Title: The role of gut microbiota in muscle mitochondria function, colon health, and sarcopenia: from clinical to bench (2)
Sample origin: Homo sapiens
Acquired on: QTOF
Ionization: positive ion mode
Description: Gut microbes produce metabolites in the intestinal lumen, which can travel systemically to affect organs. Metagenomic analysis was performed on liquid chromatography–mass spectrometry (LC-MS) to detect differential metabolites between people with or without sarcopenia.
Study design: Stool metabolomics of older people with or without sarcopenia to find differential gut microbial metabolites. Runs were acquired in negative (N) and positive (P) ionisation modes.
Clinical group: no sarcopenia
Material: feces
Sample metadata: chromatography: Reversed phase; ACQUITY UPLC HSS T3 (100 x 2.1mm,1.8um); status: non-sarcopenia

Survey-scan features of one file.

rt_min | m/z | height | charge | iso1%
9.68 | 353.267 | 9.0e2 | - | -
9.68 | 618.426 | 5.8e2 | - | -
9.68 | 459.309 | 4.3e2 | - | -
9.68 | 295.226 | 2.9e2 | - | -
9.69 | 459.346 | 2.8e2 | - | -
9.71 | 575.391 | 4.2e2 | - | -
9.72 | 505.349 | 1.3e3 | 1 | 26
9.72 | 441.334 | 4.9e2 | - | -
9.72 | 501.353 | 3.5e2 | - | -
9.72 | 371.259 | 3.3e2 | - | -
9.73 | 532.337 | 3.0e2 | - | -
9.73 | 457.328 | 1.0e3 | - | -
9.73 | 481.362 | 4.9e2 | - | -
9.73 | 560.367 | 3.1e2 | - | -
9.74 | 341.284 | 1.1e3 | - | -
9.74 | 587.436 | 8.4e2 | 2 | 73
9.74 | 456.276 | 5.8e2 | - | -
9.75 | 521.194 | 5.9e2 | - | -
9.76 | 366.261 | 8.9e2 | - | -
9.76 | 697.536 | 4.5e2 | - | -
9.77 | 344.279 | 4.1e2 | - | -
9.77 | 546.353 | 3.4e2 | - | -
9.77 | 503.334 | 1.0e3 | - | -
9.77 | 701.401 | 7.9e2 | 1 | 54
9.77 | 529.349 | 5.6e2 | - | -
9.77 | 515.325 | 3.3e2 | - | -
9.77 | 547.358 | 3.1e2 | - | -
9.78 | 551.264 | 4.5e2 | - | -
9.78 | 297.241 | 4.3e2 | - | -
9.78 | 279.232 | 4.0e2 | - | -
9.79 | 87.044 | 1.0e3 | - | -
9.79 | 501.318 | 4.1e2 | - | -
9.80 | 487.339 | 1.1e3 | 1 | 36
9.80 | 185.115 | 7.8e2 | - | -
9.81 | 364.332 | 9.9e2 | - | -
9.81 | 577.405 | 4.0e2 | - | -
9.82 | 557.381 | 5.1e2 | - | -
9.82 | 349.273 | 4.7e2 | - | -
9.82 | 497.360 | 3.4e2 | - | -
9.82 | 479.332 | 2.8e2 | - | -
9.82 | 427.245 | 9.8e2 | - | -
9.82 | 483.307 | 4.7e2 | - | -
9.82 | 80.948 | 3.6e2 | - | -
9.83 | 517.349 | 7.0e2 | - | -
9.83 | 595.358 | 6.1e2 | - | -
9.84 | 345.237 | 1.1e3 | - | -
9.84 | 639.486 | 6.0e2 | - | -
9.85 | 352.246 | 1.0e3 | - | -
9.85 | 339.228 | 4.7e2 | - | -
9.85 | 477.318 | 3.1e2 | - | -
9.86 | 467.311 | 1.3e3 | 1 | 27
9.86 | 501.354 | 5.4e2 | - | -
9.87 | 466.305 | 1.2e3 | - | -
9.87 | 481.292 | 6.9e2 | - | -
9.87 | 499.374 | 4.1e2 | - | -
9.87 | 531.365 | 8.4e2 | - | -
9.87 | 485.323 | 5.9e2 | - | -
9.87 | 440.372 | 4.0e2 | - | -
9.87 | 647.447 | 3.7e2 | - | -
9.87 | 506.353 | 3.3e2 | - | -
9.87 | 504.337 | 3.1e2 | - | -
9.87 | 559.396 | 3.1e2 | - | -
9.89 | 349.273 | 9.1e2 | - | -
9.90 | 385.346 | 3.1e2 | - | -
9.90 | 532.367 | 2.9e2 | - | -
9.91 | 455.313 | 7.6e2 | 1 | 46
9.91 | 495.309 | 3.9e2 | - | -
9.91 | 279.232 | 3.8e2 | - | -
9.91 | 533.379 | 3.7e2 | - | -
9.92 | 436.340 | 1.2e3 | - | -
9.92 | 414.357 | 9.1e2 | - | -
9.92 | 297.242 | 4.2e2 | - | -
9.92 | 470.326 | 4.1e2 | - | -
9.92 | 396.347 | 4.1e2 | - | -
9.92 | 471.308 | 4.0e2 | - | -
9.92 | 94.041 | 3.9e2 | - | -
9.92 | 417.336 | 3.8e2 | - | -
9.92 | 595.395 | 7.9e2 | - | -
9.92 | 443.349 | 3.3e2 | - | -
9.93 | 319.224 | 4.0e2 | - | -
9.93 | 441.300 | 2.4e2 | - | -
9.95 | 98.975 | 5.8e2 | - | -
9.95 | 229.141 | 3.1e2 | - | -
9.95 | 570.456 | 3.0e2 | - | -
9.96 | 732.544 | 2.6e2 | - | -
9.97 | 552.272 | 1.0e3 | - | -
9.97 | 205.143 | 6.9e2 | - | -
9.98 | 427.245 | 1.2e3 | - | -
9.99 | 390.275 | 6.2e2 | - | -
10.00 | 339.252 | 3.7e2 | - | -
10.01 | 104.993 | 4.7e2 | - | -
10.01 | 452.373 | 2.9e2 | - | -
10.02 | 878.603 | 5.1e2 | - | -
10.02 | 310.274 | 3.9e2 | - | -
10.02 | 499.329 | 2.6e2 | - | -
10.03 | 385.347 | 2.7e2 | - | -
10.04 | 834.576 | 9.0e2 | 1 | 59
10.04 | 644.493 | 8.2e2 | 1 | 41
10.04 | 820.597 | 5.2e2 | - | -
10.04 | 305.245 | 4.2e2 | - | -
10.04 | 694.139 | 2.9e2 | - | -
10.04 | 89.060 | 2.6e2 | - | -
10.05 | 600.467 | 1.3e3 | 1 | 31
10.06 | 579.260 | 1.2e3 | 1 | 28
10.06 | 419.278 | 9.1e2 | - | -
10.06 | 441.260 | 8.8e2 | - | -
10.06 | 743.411 | 4.9e2 | - | -
10.06 | 605.423 | 3.9e2 | - | -
10.06 | 455.331 | 3.5e2 | - | -
10.07 | 433.331 | 1.1e3 | 1 | 29
10.07 | 795.505 | 5.5e2 | - | -
10.07 | 158.964 | 4.8e2 | - | -
10.07 | 776.571 | 6.7e2 | - | -
10.07 | 323.294 | 5.9e2 | - | -
10.08 | 595.395 | 7.4e2 | - | -
10.08 | 363.286 | 5.8e2 | - | -
10.09 | 343.222 | 9.5e2 | - | -
10.09 | 281.247 | 9.2e2 | - | -
10.09 | 751.479 | 8.5e2 | 1 | 52
10.09 | 299.258 | 7.3e2 | - | -
10.10 | 407.363 | 8.1e2 | 1 | 36
10.11 | 561.397 | 5.6e2 | - | -
10.11 | 229.141 | 3.1e2 | - | -
10.12 | 732.546 | 7.8e2 | - | -
10.12 | 486.326 | 4.1e2 | - | -
10.13 | 517.370 | 7.2e2 | - | -
10.14 | 485.323 | 1.2e3 | - | -
10.14 | 473.344 | 1.1e3 | - | -
10.15 | 688.518 | 8.2e2 | - | -
10.16 | 635.375 | 3.3e2 | - | -
10.17 | 429.319 | 1.3e3 | - | -
10.17 | 814.580 | 3.2e2 | - | -
10.18 | 445.331 | 1.3e3 | 1 | 30
10.18 | 408.374 | 2.8e2 | - | -
10.19 | 480.404 | 6.3e2 | - | -
10.19 | 423.362 | 5.6e2 | - | -
10.19 | 430.321 | 3.7e2 | - | -
10.20 | 531.354 | 7.1e2 | - | -
10.20 | 195.123 | 3.5e2 | - | -
10.21 | 380.337 | 8.8e2 | - | -
10.21 | 385.292 | 7.0e2 | - | -
10.21 | 336.311 | 3.7e2 | - | -
10.21 | 279.232 | 3.5e2 | - | -
10.21 | 363.310 | 3.0e2 | - | -
10.22 | 443.351 | 1.1e3 | 1 | 32
10.22 | 461.362 | 1.0e3 | 1 | 31
10.22 | 107.967 | 6.1e2 | - | -
10.24 | 163.133 | 5.2e2 | - | -
10.24 | 401.267 | 3.4e2 | - | -
10.25 | 228.129 | 4.2e2 | - | -
10.25 | 80.948 | 3.3e2 | - | -
10.25 | 557.445 | 2.9e2 | - | -
10.26 | 89.060 | 3.1e2 | - | -
10.27 | 574.319 | 6.1e2 | - | -
10.27 | 531.364 | 3.2e2 | - | -
10.27 | 557.292 | 2.5e2 | - | -
10.27 | 501.389 | 4.4e2 | - | -
10.29 | 465.261 | 4.7e2 | - | -
10.30 | 297.241 | 3.6e2 | - | -
10.30 | 385.346 | 3.5e2 | - | -
10.33 | 448.354 | 6.2e2 | - | -
10.33 | 207.159 | 3.2e2 | - | -
10.34 | 469.328 | 7.2e2 | - | -
10.34 | 280.263 | 6.7e2 | - | -
10.34 | 471.307 | 3.2e2 | - | -
10.35 | 431.351 | 9.2e2 | - | -
10.35 | 429.329 | 7.6e2 | - | -
10.35 | 447.345 | 3.3e2 | - | -
10.36 | 336.324 | 4.9e2 | - | -
10.36 | 419.315 | 4.5e2 | - | -
10.36 | 295.238 | 3.3e2 | - | -
10.36 | 600.416 | 4.4e2 | - | -
10.37 | 425.340 | 2.8e2 | - | -
10.37 | 507.366 | 2.5e2 | - | -
10.38 | 533.380 | 5.5e2 | - | -
10.39 | 426.274 | 1.2e3 | - | -
10.39 | 355.284 | 4.7e2 | - | -
10.39 | 505.349 | 3.7e2 | - | -
10.39 | 463.341 | 3.0e2 | - | -
10.40 | 377.266 | 4.8e2 | - | -
10.40 | 531.365 | 4.6e2 | - | -
10.40 | 455.314 | 3.9e2 | - | -
10.41 | 732.466 | 3.5e2 | - | -
10.41 | 421.378 | 5.6e2 | - | -
10.41 | 538.385 | 4.4e2 | - | -
10.42 | 529.889 | 4.7e2 | - | -
10.42 | 94.041 | 4.2e2 | - | -
10.43 | 297.242 | 2.9e2 | - | -
10.43 | 305.245 | 2.4e2 | - | -
10.44 | 539.264 | 1.2e3 | 1 | 36
10.46 | 223.206 | 3.7e2 | - | -
10.46 | 181.123 | 3.5e2 | - | -
10.46 | 228.129 | 3.8e2 | - | -
10.46 | 617.418 | 3.7e2 | - | -
10.47 | 449.266 | 4.2e2 | - | -
10.48 | 479.313 | 1.0e3 | 1 | 28
10.48 | 421.309 | 8.6e2 | - | -
10.48 | 439.320 | 4.3e2 | - | -
10.48 | 461.361 | 3.1e2 | - | -
10.49 | 746.559 | 4.8e2 | - | -
